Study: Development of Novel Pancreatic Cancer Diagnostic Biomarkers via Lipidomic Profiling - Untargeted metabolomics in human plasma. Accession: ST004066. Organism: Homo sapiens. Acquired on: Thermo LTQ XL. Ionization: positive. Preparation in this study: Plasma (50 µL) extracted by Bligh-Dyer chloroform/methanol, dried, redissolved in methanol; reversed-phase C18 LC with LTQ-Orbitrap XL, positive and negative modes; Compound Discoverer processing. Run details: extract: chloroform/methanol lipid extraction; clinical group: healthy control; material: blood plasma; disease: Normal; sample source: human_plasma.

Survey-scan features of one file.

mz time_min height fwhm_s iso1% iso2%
83.046 0.22 6.1e5 3 - -
83.046 0.87 6.5e5 3 - -
260.193 0.98 5.8e5 4 - -
121.122 1.02 4.7e7 50 - -
162.112 1.08 2.0e6 2 - -
80.947 1.09 1.5e6 5 - -
114.066 1.09 1.5e6 11 - -
203.052 1.10 8.4e6 11 - -
301.140 1.15 1.2e7 14 - -
281.171 1.15 2.8e6 18 - -
116.070 1.15 1.8e6 10 - -
216.922 1.15 1.3e6 2 - -
83.046 1.18 1.0e7 12 - -
118.086 1.18 5.4e6 15 - -
219.026 1.18 2.5e6 11 - -
302.144 1.18 2.2e6 14 - -
83.021 1.18 1.9e6 3 - -
140.068 1.18 1.6e6 7 - -
317.114 1.21 2.7e6 13 - -
90.976 1.21 4.4e6 10 - -
158.963 1.21 3.4e6 10 - -
226.951 1.21 2.7e6 9 - -
242.924 1.21 1.3e6 4 - -
106.950 1.22 1.1e6 4 - -
135.002 1.25 1.3e6 2 - -
157.083 1.25 2.7e6 16 - -
132.101 1.29 1.3e7 16 - -
166.086 1.29 3.3e6 15 - -
86.096 1.30 1.1e6 4 - -
245.135 1.33 2.0e6 3 - -
399.244 1.35 1.1e6 5 - -
205.075 1.37 1.5e6 7 - -
145.017 1.37 1.2e6 10 - -
273.166 1.37 1.2e6 2 - -
286.201 1.45 1.6e6 4 - -
207.159 1.46 6.8e6 5 - -
229.140 1.46 6.4e6 5 - -
224.185 1.46 3.0e6 5 - -
163.132 1.46 1.8e6 2 - -
391.229 1.51 2.2e6 4 - -
359.203 1.51 2.2e6 5 - -
405.245 1.63 9.8e5 2 - -
121.122 1.69 4.2e7 38 - -
103.111 1.69 2.0e7 146 7 -
61.064 1.69 1.4e7 127 - -
79.075 1.69 4.3e6 49 - -
393.285 1.70 2.6e7 13 23 -
398.240 1.70 8.7e6 15 23 -
376.258 1.71 4.1e7 11 22 -
286.143 1.94 3.0e6 7 - -
135.101 1.94 1.2e6 79 - -
145.017 1.96 1.3e6 77 - -
205.074 2.00 1.8e6 79 - -
316.247 2.03 2.2e6 9 - -
189.097 2.15 5.4e5 9 - -
260.237 2.20 4.4e6 7 - -
121.122 2.27 4.4e7 107 7 -
302.144 2.71 1.0e6 45 - -
288.289 2.79 6.1e6 9 16 -
185.117 2.86 1.6e6 7 - -
313.143 2.86 1.3e6 5 - -
276.216 2.87 1.7e6 7 - -
259.190 2.87 1.9e7 9 - -
281.171 2.87 5.5e6 8 - -
260.232 2.87 4.3e6 4 - -
135.101 2.90 9.0e5 5 - -
279.158 2.91 2.4e7 52 18 -
205.085 2.91 5.9e6 50 - -
149.023 2.94 4.0e6 46 - -
301.140 2.95 8.0e6 46 16 -
393.310 3.05 3.0e7 5 25 -
288.289 3.05 4.1e6 8 - -
415.292 3.05 1.3e6 3 - -
290.283 3.07 5.4e6 8 - -
352.306 3.15 1.2e6 3 - -
199.169 3.25 3.7e7 5 13 -
287.221 3.25 3.3e7 5 18 -
304.248 3.25 2.2e7 4 17 -
309.203 3.26 1.3e7 5 16 -
111.116 3.26 7.9e6 5 - -
247.226 3.31 3.1e6 4 - -
264.253 3.31 1.7e6 3 - -
269.208 3.32 1.1e6 2 - -
281.171 3.34 9.7e5 23 - -
302.144 3.34 1.0e6 19 - -
104.115 3.40 9.8e5 27 - -
260.193 3.41 7.1e5 3 - -
468.307 3.47 1.8e6 4 - -
542.323 3.47 1.7e6 4 - -
494.323 3.59 2.9e6 5 - -
316.320 3.69 3.6e6 7 - -
568.338 3.71 1.7e6 4 - -
544.338 3.72 3.2e6 5 33 -
520.338 3.79 1.1e7 4 26 -
303.231 3.80 4.1e6 3 - -
288.268 3.80 1.4e6 5 - -
214.252 3.80 1.3e6 8 - -
327.231 3.88 2.4e6 4 - -
344.257 3.89 3.1e6 3 - -
275.257 3.90 1.2e6 3 - -
